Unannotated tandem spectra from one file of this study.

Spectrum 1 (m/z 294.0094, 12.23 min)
m/z RA
250.0196 100
214.0429 6
294.0095 3
178.0662 1
